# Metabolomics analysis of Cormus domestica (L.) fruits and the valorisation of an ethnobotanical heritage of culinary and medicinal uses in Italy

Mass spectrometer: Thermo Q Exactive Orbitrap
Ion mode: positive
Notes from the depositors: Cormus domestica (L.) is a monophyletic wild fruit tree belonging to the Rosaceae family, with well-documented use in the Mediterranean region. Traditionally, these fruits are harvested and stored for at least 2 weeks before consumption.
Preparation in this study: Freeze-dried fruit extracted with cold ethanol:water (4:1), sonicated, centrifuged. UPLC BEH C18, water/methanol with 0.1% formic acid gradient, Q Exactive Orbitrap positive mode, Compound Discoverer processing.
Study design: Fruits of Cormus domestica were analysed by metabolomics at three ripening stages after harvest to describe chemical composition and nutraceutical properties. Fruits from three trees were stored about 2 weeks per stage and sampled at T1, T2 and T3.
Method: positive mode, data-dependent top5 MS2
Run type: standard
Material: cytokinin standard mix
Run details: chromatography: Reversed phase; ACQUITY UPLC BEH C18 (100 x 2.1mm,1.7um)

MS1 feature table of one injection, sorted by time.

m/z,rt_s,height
253.1770,565,6.0e5
116.9814,565,4.2e5
239.1991,565,3.1e5
311.2189,565,3.1e5
248.8964,565,2.1e5
235.2053,565,2.1e5
181.1221,565,2.0e5
135.0802,566,9.2e5
191.1428,566,7.5e5
207.1381,566,4.4e5
299.2189,566,4.3e5
209.1897,566,2.8e5
117.0697,566,2.6e5
269.2472,567,1.6e6
321.2398,567,2.7e5
152.0083,567,2.6e5
149.9717,567,2.4e5
133.1010,567,2.2e5
415.3026,567,2.1e5
281.2086,568,3.7e5
321.2034,568,2.6e5
130.0497,568,2.4e5
168.9956,568,2.2e5
182.0413,568,1.9e5
326.2453,569,1.6e6
98.9840,569,1.2e6
211.1089,569,8.1e5
271.2200,569,1.1e6
312.2297,569,7.9e5
340.2608,569,5.1e5
204.1415,569,4.9e5
350.2538,569,3.3e5
341.2661,569,3.1e5
119.9820,569,2.0e5
295.1667,570,1.3e6
315.1563,570,9.8e5
169.0465,570,2.1e5
152.0705,570,2.0e5
258.2789,571,1.2e6
93.0545,571,1.2e6
121.0282,571,1.0e6
387.0774,571,1.0e6
310.2006,571,9.9e5
407.2035,571,7.5e5
352.2478,571,6.9e5
337.2348,571,5.9e5
195.0654,571,5.4e5
613.2766,571,3.0e5
144.0654,571,2.6e5
192.9796,571,2.5e5
151.0752,571,2.2e5
297.2784,571,2.1e5
159.1570,571,2.0e5
214.2526,571,2.0e5
288.2532,572,1.2e6
329.3158,572,8.9e5
277.2135,572,7.5e5
100.9582,572,3.2e5
85.0759,572,2.3e5
89.9608,572,1.9e5
191.1791,573,1.4e6
225.0907,573,4.3e5
195.1741,573,2.7e5
339.2501,573,4.9e5
168.9472,573,2.3e5
85.0646,573,2.3e5
81.0697,573,2.2e5
249.1094,573,1.7e5
165.9875,574,3.0e5
313.2734,574,2.5e5
157.0467,574,2.1e5
305.1576,574,2.1e5
141.9584,575,1.4e6
130.9647,575,4.0e5
283.2253,575,2.5e5
304.8941,575,1.8e5
399.1774,576,5.0e5
395.2399,577,2.8e5
269.1358,577,2.4e5
207.1741,577,2.4e5
292.1973,577,2.2e5
135.0802,577,2.1e5
285.2421,577,9.7e5
242.2475,577,2.7e5
239.2003,577,2.3e5
128.9887,577,2.2e5
163.1325,577,1.8e5
332.3308,578,7.8e5
271.2264,578,6.1e5
247.2265,578,2.4e5
181.1221,578,2.1e5
236.1129,578,2.0e5
174.9828,578,1.8e5
305.2084,579,4.0e5
377.2292,579,3.6e5
167.0673,579,2.5e5
276.2296,579,2.4e5
115.0366,579,2.1e5
192.9795,579,1.9e5
196.0135,579,1.8e5
